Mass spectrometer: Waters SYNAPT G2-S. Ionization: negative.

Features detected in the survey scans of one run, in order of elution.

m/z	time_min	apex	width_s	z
414.031	14.55	1.7e5	26	-
224.826	14.55	1.6e5	10	-
221.841	14.55	1.5e5	19	-
523.050	14.55	1.4e5	36	1
554.985	14.55	1.2e5	26	-
459.979	14.55	1.1e5	15	-
553.978	14.55	9.5e4	21	-
491.016	14.55	9.2e4	40	1
258.991	14.55	8.7e4	27	-
289.971	14.55	8.4e4	24	-
528.968	14.55	7.8e4	30	1
558.957	14.55	7.2e4	25	-
232.861	14.55	7.2e4	17	-
176.836	14.55	6.9e4	8	-
629.016	14.55	6.8e4	16	-
178.833	14.55	6.4e4	8	-
398.996	14.55	6.1e4	12	-
267.991	14.55	5.7e4	21	-
226.823	14.55	5.5e4	8	-
625.029	14.55	5.4e4	25	1
417.007	14.55	5.4e4	16	-
333.850	14.55	5.1e4	10	-
628.010	14.55	4.9e4	14	-
631.014	14.55	4.6e4	14	1
234.856	14.55	4.4e4	17	-
589.947	14.55	4.2e4	12	-
527.005	14.55	4.1e4	23	-
160.039	14.55	4.1e4	23	-
449.033	14.55	4.1e4	26	-
212.980	14.55	4.0e4	25	-
220.844	14.55	3.9e4	15	-
447.019	14.55	3.5e4	40	-
458.980	14.55	3.3e4	19	-
305.951	14.55	3.1e4	19	-
548.052	14.55	2.7e4	8	-
287.031	14.55	2.1e4	18	-
162.838	14.58	6.0e5	10	-
373.819	14.58	2.5e5	8	-
201.801	14.58	2.4e5	8	-
375.817	14.58	2.3e5	10	-
505.980	14.58	2.3e5	21	1
209.833	14.58	2.0e5	10	-
161.849	14.58	1.8e5	10	-
164.836	14.58	1.7e5	10	-
163.846	14.58	1.6e5	10	-
477.987	14.58	1.4e5	19	-
255.822	14.58	1.2e5	15	-
257.818	14.58	1.1e5	15	-
186.859	14.58	8.9e4	15	-
377.810	14.58	8.8e4	8	-
496.959	14.58	8.5e4	14	-
555.973	14.58	6.9e4	25	-
165.843	14.58	5.4e4	8	-
314.734	14.58	5.4e4	8	-
498.954	14.58	5.3e4	14	-
542.978	14.58	5.3e4	29	-
338.913	14.58	5.0e4	21	-
580.927	14.58	4.9e4	23	-
495.955	14.58	4.9e4	12	-
203.845	14.58	4.9e4	8	-
579.921	14.58	4.5e4	21	-
184.876	14.58	4.5e4	23	-
259.815	14.58	4.5e4	10	-
312.737	14.58	4.3e4	8	-
497.955	14.58	4.2e4	12	-
518.939	14.58	4.0e4	8	-
577.915	14.58	3.7e4	17	-
476.002	14.58	3.5e4	10	-
299.826	14.58	3.2e4	23	-
385.047	14.58	3.2e4	15	-
208.836	14.58	3.0e4	8	-
159.858	14.58	2.9e4	8	-
129.867	14.58	2.7e4	11	-
590.941	14.58	2.7e4	12	-
301.951	14.58	2.3e4	15	-
295.833	14.58	1.9e4	8	-
125.873	14.61	2.3e5	15	-
219.846	14.61	2.3e5	19	-
127.870	14.61	1.5e5	15	-
383.846	14.61	1.2e5	15	-
283.988	14.61	9.7e4	28	1
385.843	14.61	8.1e4	9	-
196.983	14.61	7.9e4	21	-
573.966	14.61	6.2e4	23	-
355.847	14.61	4.9e4	10	-
223.838	14.61	4.2e4	15	-
545.968	14.61	4.1e4	21	-
204.028	14.61	3.0e4	34	-
157.863	14.61	3.0e4	15	-
322.767	14.61	2.6e4	11	-
124.891	14.61	2.5e4	17	-
349.092	14.61	2.4e4	15	-
418.869	14.61	2.0e4	17	-
215.868	14.65	2.7e5	23	-
217.864	14.65	2.0e5	23	-
171.877	14.65	3.5e4	23	-
332.796	14.65	3.5e4	17	-
281.858	14.65	3.3e4	13	-
393.876	14.65	3.1e4	19	-
261.848	14.65	2.8e4	19	-
367.913	14.68	6.3e4	31	-
338.849	14.68	5.8e4	23	-
365.880	14.68	5.6e4	13	-
340.837	14.68	5.4e4	15	-
237.889	14.68	3.1e4	34	-
348.952	14.68	2.6e4	11	-
420.830	14.68	2.4e4	13	-
182.898	14.68	2.0e4	13	-
208.930	14.73	3.1e4	27	-
408.808	14.80	3.3e4	15	-
